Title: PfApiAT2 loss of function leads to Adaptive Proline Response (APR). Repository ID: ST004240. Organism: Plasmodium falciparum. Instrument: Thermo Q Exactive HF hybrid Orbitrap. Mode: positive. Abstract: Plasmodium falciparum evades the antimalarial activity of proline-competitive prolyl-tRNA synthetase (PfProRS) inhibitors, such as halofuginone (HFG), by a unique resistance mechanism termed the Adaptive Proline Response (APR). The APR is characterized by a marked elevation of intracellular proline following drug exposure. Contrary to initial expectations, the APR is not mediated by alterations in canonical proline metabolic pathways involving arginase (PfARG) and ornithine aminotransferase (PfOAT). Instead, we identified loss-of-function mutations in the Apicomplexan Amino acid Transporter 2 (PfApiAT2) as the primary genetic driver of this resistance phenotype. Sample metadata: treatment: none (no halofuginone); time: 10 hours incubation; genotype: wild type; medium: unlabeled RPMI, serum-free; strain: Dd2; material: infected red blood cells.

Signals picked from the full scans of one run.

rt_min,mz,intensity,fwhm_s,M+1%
6.75,84.060,4.2e5,3,-
6.75,424.341,3.2e5,4,-
6.75,84.843,2.8e5,4,-
6.75,83.062,2.7e5,3,-
6.76,754.533,1.7e6,3,47
6.76,81.505,1.3e6,2,-
6.76,81.727,1.0e6,1,-
6.76,81.840,6.7e5,2,-
6.76,768.548,6.3e5,2,60
6.76,791.598,4.9e5,2,35
6.76,183.640,4.5e5,3,-
6.76,81.170,3.6e5,2,-
6.76,690.541,3.3e5,2,32
6.76,83.175,3.1e5,2,-
6.76,80.059,2.7e5,3,-
6.76,719.576,2.6e5,4,-
6.76,101.071,6.8e5,2,-
6.77,793.615,1.1e6,3,46
6.77,81.392,5.7e5,1,-
6.77,774.562,5.0e5,6,54
6.77,718.573,4.6e5,5,-
6.77,756.043,2.5e5,1,-
6.78,74.096,1.5e6,2,-
6.78,80.060,4.3e5,3,-
6.78,742.536,8.4e5,4,46
6.78,752.518,2.7e5,3,54
6.79,78.503,9.3e5,2,-
6.79,78.502,3.0e5,2,-
6.79,141.958,1.5e6,3,-
6.79,164.092,8.0e5,3,11
6.79,128.131,5.9e5,2,-
6.79,798.562,2.7e5,5,51
6.79,72.081,2.6e5,6,-
6.79,186.213,2.4e5,3,-
6.80,616.176,6.0e5,12,44
6.80,78.614,3.6e5,3,-
6.81,184.170,2.4e5,5,-
6.81,692.521,7.3e5,4,-
6.81,765.583,3.7e5,2,40
6.81,146.154,2.6e5,15,-
6.82,83.060,5.1e5,4,-
6.82,87.055,3.2e5,2,-
6.82,231.116,5.4e5,104,-
6.82,72.081,2.9e5,3,-
6.83,127.125,8.4e5,1,-
6.83,371.326,4.9e5,3,27
6.83,186.213,3.7e5,4,-
6.83,386.326,2.9e5,3,26
6.83,693.524,2.7e5,3,28
6.84,141.958,1.4e6,2,-
6.84,776.578,4.7e5,7,46
6.84,186.214,4.0e5,5,-
6.84,87.055,3.9e5,1,-
6.85,130.050,3.5e5,6,-
6.85,678.505,1.2e6,3,42
6.85,778.593,3.2e5,4,50
6.86,120.081,1.2e6,4,-
6.87,218.100,1.3e6,4,10
6.87,83.060,7.1e5,3,-
6.87,369.084,5.5e5,5,-
6.87,72.081,3.8e5,3,-
6.87,301.284,3.6e5,4,-
6.87,157.110,3.5e5,3,-
6.87,118.086,2.9e5,5,-
6.88,196.118,3.3e5,4,-
6.91,159.969,1.6e6,3,-
6.91,184.986,5.3e5,2,-
6.91,131.930,4.1e5,1,-
6.91,186.213,4.0e5,5,-
6.91,172.956,4.0e5,5,-
6.91,113.964,3.9e5,1,-
6.91,224.011,3.4e5,1,-
6.91,372.310,2.9e5,4,22
6.91,87.055,4.7e5,6,-
6.91,214.100,2.9e5,16,-
6.91,174.149,2.6e5,9,-
6.92,83.060,8.8e5,3,-
6.92,121.101,2.4e5,5,-
6.92,116.107,2.8e5,7,-
6.93,202.216,1.8e6,30,-
6.93,102.128,4.1e5,24,-
6.93,114.092,2.9e5,13,-
6.94,141.958,1.9e6,5,-
6.94,129.139,1.2e6,6,-
6.94,288.289,3.9e5,18,-
6.95,164.092,5.7e5,4,-
6.95,165.054,5.2e5,3,13
6.95,136.075,3.2e5,3,-
6.96,182.081,1.6e6,3,11
6.96,230.140,5.6e5,8,14
6.96,118.086,3.4e5,12,-
6.96,130.086,2.4e5,6,-
6.97,118.065,6.0e5,2,-
6.97,285.334,4.5e5,31,-
6.97,158.154,6.1e5,5,13
6.98,343.295,1.3e6,4,19
6.98,112.112,3.1e5,11,-
6.98,129.139,1.3e6,5,9
6.98,704.485,4.6e5,5,-
6.99,146.980,6.9e5,13,-
6.99,72.081,4.4e5,9,-
6.99,118.065,6.8e5,9,-
7.00,144.982,1.5e6,12,-
7.01,83.060,8.0e5,2,-
7.01,292.132,1.0e6,5,17
7.02,144.982,1.2e6,4,-
7.02,129.139,1.1e6,2,-
7.02,90.977,3.2e5,15,-
7.03,90.091,3.3e5,5,-
7.03,86.096,2.6e5,1,-
7.04,159.969,7.5e5,1,-
7.04,90.091,5.7e5,4,-
7.04,246.090,5.3e5,4,-
7.04,150.128,4.6e5,4,-
7.04,87.055,4.0e5,5,-
7.04,114.092,2.6e5,20,-
7.04,90.519,3.1e5,3,-
7.05,214.079,2.7e5,6,-
7.06,90.184,3.2e5,3,-
7.07,398.340,3.9e5,4,58
7.07,90.408,1.0e6,4,-
7.07,90.520,5.4e5,3,-
7.07,90.407,4.8e5,5,-
7.07,101.071,1.4e6,3,4
7.07,184.073,1.2e6,5,7
7.07,700.451,9.9e5,4,38
7.07,799.667,7.8e5,4,-
7.07,86.096,7.0e5,2,-
7.07,90.184,4.1e5,3,-
7.07,737.518,2.4e5,3,43
7.08,165.113,1.2e6,4,-
7.08,694.464,1.1e6,4,41
7.10,124.087,9.2e5,2,-
7.10,144.982,1.1e6,2,-
7.11,86.096,1.5e6,2,6
7.11,676.453,1.3e6,5,38
7.11,788.670,9.2e5,5,27
7.11,129.139,8.5e5,3,-
7.11,176.066,3.0e5,4,-
7.11,698.435,2.9e5,4,42
7.11,783.636,3.9e5,4,-
7.12,159.969,7.5e5,3,-
7.12,184.986,4.1e5,2,-
7.12,224.011,2.5e5,2,-
7.12,86.096,1.4e6,2,-
7.13,192.159,1.2e6,5,10
7.13,72.081,3.6e5,3,-
7.13,214.080,2.7e5,13,-
7.13,692.448,3.1e5,5,40
7.13,760.638,2.7e5,5,-
7.13,680.448,2.4e5,4,-
7.14,124.087,1.1e6,4,-
7.14,186.214,3.9e5,13,-
7.15,214.085,5.6e5,5,-
7.15,83.060,6.7e5,4,-
7.15,759.635,5.5e5,5,-
7.15,665.457,3.1e5,6,23
7.17,733.620,1.8e6,4,45
7.17,129.139,1.2e6,6,9
7.17,664.454,9.4e5,6,-
7.17,757.620,5.9e5,3,42
7.17,118.123,5.5e5,13,-
7.17,186.230,3.6e5,12,-
7.17,336.317,2.7e5,33,-
7.17,72.270,2.5e5,2,-
7.18,118.065,6.4e5,12,-
7.18,146.980,8.8e5,8,-
7.19,83.060,7.3e5,3,-
7.20,672.420,1.2e6,5,42
7.20,72.270,3.5e5,3,-
7.20,150.058,3.4e5,4,-
7.21,86.096,4.5e5,1,-
7.22,186.215,4.7e5,7,-
7.22,247.166,3.8e5,28,-
7.22,214.081,2.5e5,8,-
7.22,753.586,6.3e5,5,44
7.22,204.226,3.4e5,12,-
7.23,163.133,1.2e6,14,-
7.23,83.060,6.4e5,6,-
7.23,72.081,3.0e5,3,-
7.23,214.080,2.7e5,16,-
7.24,729.589,1.9e6,4,45
7.24,706.592,1.5e6,4,23
7.24,146.980,7.4e5,2,-
7.24,75.100,5.2e5,1,-
7.24,728.570,3.1e5,7,-
7.25,751.570,3.3e5,4,48
7.26,78.174,5.5e5,2,-
7.26,86.096,7.9e5,5,-
7.26,260.124,6.0e5,4,-
7.27,78.173,1.2e6,2,-
7.27,717.589,1.1e6,3,40
7.27,146.980,6.8e5,3,-
7.27,78.172,5.1e5,1,-
7.27,739.571,3.2e5,4,43
7.27,741.528,2.4e5,2,55
7.28,144.982,1.3e6,5,-
7.28,80.615,3.8e5,4,-
7.29,636.422,9.3e5,5,37
7.29,78.174,1.8e6,3,-
7.29,343.285,6.6e5,4,41
7.29,726.057,5.4e5,5,16
7.30,184.073,1.8e6,4,6
7.30,78.285,7.9e5,3,-
7.30,78.284,3.1e5,4,-
7.30,677.557,2.5e5,3,43
7.30,80.616,5.7e5,3,-
7.31,658.404,3.6e5,6,32
7.32,689.557,1.2e6,3,50
7.32,104.107,1.2e6,3,-
7.32,214.085,4.7e5,3,-
7.32,146.092,2.4e5,3,-
7.32,442.260,3.0e5,3,-
7.33,104.107,1.3e6,3,6
7.33,118.065,4.7e5,2,-
7.33,675.542,4.4e5,3,-
7.34,723.539,1.5e6,4,42
7.34,791.527,5.1e5,4,56
7.35,226.962,1.5e6,2,-
7.35,779.526,8.1e5,3,36
7.35,123.092,6.9e5,4,-
7.35,216.922,3.2e5,3,-
7.36,500.905,9.0e5,7,-
7.36,771.350,9.0e5,5,-
7.36,698.527,7.8e5,3,28
7.37,703.363,5.1e5,6,-
7.37,185.115,1.5e6,15,-
7.37,765.511,6.5e5,4,54
7.37,70.540,6.4e5,7,-
7.37,85.649,4.7e5,6,-
7.37,100.757,2.7e5,6,-
7.38,668.869,1.5e6,3,-
7.38,432.917,1.4e6,8,-
7.38,78.095,5.7e5,7,-
7.38,295.941,6.6e5,8,-
7.39,704.866,6.1e5,5,-
7.39,91.980,1.4e6,9,-
7.39,771.852,1.3e6,7,42
7.39,636.879,6.7e5,6,-
7.39,220.167,2.4e5,4,-
7.40,737.357,7.5e5,7,50
7.40,158.958,6.6e5,2,-
7.40,92.981,5.7e5,8,-
7.40,277.098,5.1e5,9,-
7.40,93.203,4.4e5,6,-
7.40,669.370,4.2e5,3,41
7.40,132.003,7.6e5,9,-
7.40,199.990,2.6e5,3,-
7.40,296.943,2.4e5,7,-
7.41,160.968,8.5e5,8,-
7.41,158.969,6.5e5,8,-
7.41,226.971,4.1e5,2,-
7.42,203.223,7.4e5,5,-
7.44,304.058,3.1e5,8,-
7.44,129.139,2.8e5,11,-
7.44,124.073,2.8e5,6,-
7.45,74.096,5.6e5,2,-
7.46,90.981,2.5e5,2,-
7.47,90.980,5.6e5,4,-
7.48,74.096,1.2e6,1,-
7.48,130.159,1.8e6,2,-
7.49,72.081,3.6e5,3,-
7.50,104.107,2.4e5,5,-
7.50,144.982,1.2e6,2,-
7.50,114.128,3.0e5,4,-
7.51,72.081,8.1e5,1,-
7.51,83.060,7.9e5,8,-
7.51,261.144,7.5e5,3,16
7.51,458.861,4.3e5,3,-
7.51,283.126,4.1e5,3,21
7.51,662.823,2.5e5,3,-
7.52,390.873,7.0e5,3,-
7.52,526.849,5.2e5,3,-
7.52,594.836,3.8e5,3,-
7.52,504.867,3.7e5,3,-
7.52,368.891,3.6e5,3,-
7.52,305.108,2.9e5,3,-
7.52,644.388,2.8e5,4,-
7.52,202.180,2.5e5,6,-
7.53,144.982,1.5e6,2,-
7.53,103.132,1.5e6,1,-
7.53,436.879,5.2e5,3,-
7.53,145.108,2.5e5,3,-
7.54,306.075,1.5e6,2,8
7.54,118.123,1.0e6,2,-
7.54,118.065,7.3e5,6,-
7.54,725.518,3.5e5,2,38
7.54,157.083,2.4e5,3,-
7.54,712.375,2.4e5,2,-
7.54,300.904,1.8e6,3,-
7.54,306.870,1.4e6,3,-
7.54,374.857,1.3e6,2,-
7.54,162.050,1.2e6,2,6
7.54,728.407,1.0e6,1,31
7.54,352.876,9.2e5,4,-
7.54,660.420,8.7e5,1,29
7.54,247.128,8.4e5,4,-
7.54,442.845,7.0e5,2,-
7.54,426.829,5.6e5,4,-
7.54,298.024,4.8e5,2,-
7.54,510.832,3.9e5,2,-
7.54,269.110,3.7e5,4,-
7.54,186.912,3.5e5,3,-
7.54,114.092,3.1e5,19,-
7.54,310.139,3.0e5,3,-
7.54,332.121,2.9e5,3,-
7.54,151.084,2.7e5,2,-
7.54,173.078,2.6e5,5,-
7.54,238.087,2.5e5,1,-
7.54,391.284,2.4e5,4,-
7.54,166.934,2.4e5,4,-
7.55,72.081,1.8e6,3,-
7.55,214.100,2.7e5,22,-
7.56,118.086,1.4e6,5,8
7.56,118.123,1.2e6,4,-
7.56,124.087,7.7e5,5,-
7.57,229.154,8.4e5,3,12
7.57,393.018,5.9e5,5,14
7.57,183.975,5.5e5,6,-
7.57,225.134,2.8e5,9,-
7.57,524.806,2.7e5,4,-
7.57,124.938,1.8e6,3,-
7.57,163.133,1.1e6,10,-
7.57,146.980,1.1e6,5,-
7.57,404.847,9.1e5,5,-
7.57,638.438,5.9e5,4,41
7.58,157.097,6.6e5,4,8
7.58,102.091,4.7e5,5,-
7.58,125.130,2.6e5,3,-
7.58,72.081,1.6e6,2,-
7.58,137.046,1.5e6,5,7
7.58,124.087,9.4e5,1,-
7.58,147.076,8.2e5,5,5
7.58,186.213,4.6e5,4,-
7.58,622.782,4.1e5,5,-
7.58,490.995,2.8e5,5,-
7.59,349.054,1.8e6,6,12
7.59,502.824,7.6e5,5,-
7.59,244.896,7.1e5,6,-
7.59,512.977,3.2e5,5,-
7.59,240.925,3.0e5,6,-
7.60,87.044,6.3e5,1,-
7.60,131.162,4.9e5,12,-
7.60,288.289,3.6e5,8,-
7.60,101.071,2.4e5,9,-
7.60,186.213,4.8e5,8,-
7.60,230.140,4.0e5,11,-
7.60,187.219,2.4e5,7,-
7.61,110.097,6.7e5,2,-
7.61,121.966,4.3e5,5,-
7.61,214.079,2.9e5,13,-
7.61,132.102,4.4e5,12,-
7.61,141.958,2.6e5,10,-
7.61,182.985,2.5e5,12,-
7.62,150.112,1.0e6,5,-
7.62,124.087,9.8e5,6,-
7.62,83.060,8.5e5,1,-
7.62,98.984,2.8e5,6,-
7.62,134.117,3.3e5,5,-
7.63,110.097,8.9e5,3,7
7.63,186.214,4.3e5,11,-
7.63,102.128,1.5e6,5,-
7.64,124.938,1.0e6,2,-
7.64,118.065,7.5e5,4,-
7.65,106.086,2.6e5,7,-
7.67,278.880,1.5e6,3,-
7.67,300.862,6.7e5,2,-
7.67,122.925,6.7e5,1,-
7.67,398.839,4.8e5,2,-
7.67,494.360,3.1e5,2,28
7.67,260.870,2.6e5,3,-
7.67,118.123,1.6e6,1,-
7.67,522.355,8.3e5,2,28
7.67,514.306,3.0e5,3,27
7.67,148.034,1.2e6,3,5
7.67,130.050,7.5e5,1,-
7.67,248.891,6.0e5,3,-
7.67,174.938,2.4e5,3,-
7.68,124.923,8.4e5,1,-
7.68,242.925,7.2e5,3,-
7.68,316.836,4.8e5,2,-
7.68,480.344,3.9e5,4,-
7.68,182.902,3.2e5,3,-
7.68,414.813,3.0e5,2,-
7.68,118.123,1.4e6,2,-
7.68,164.008,1.0e6,2,-
7.68,552.262,3.6e5,2,35
7.68,160.920,2.8e5,4,-
7.68,532.316,2.4e5,1,-
7.68,214.080,2.4e5,17,-
7.69,560.311,1.4e6,2,40
7.69,294.854,7.4e5,3,-
7.69,118.065,6.5e5,4,-
7.69,264.865,8.2e5,3,-
7.69,331.930,2.6e5,2,-
7.69,354.792,2.4e5,2,-
7.69,332.852,2.4e5,2,-
7.70,518.300,9.4e5,3,27
7.70,106.951,4.1e5,14,-
7.70,260.897,2.5e5,9,-
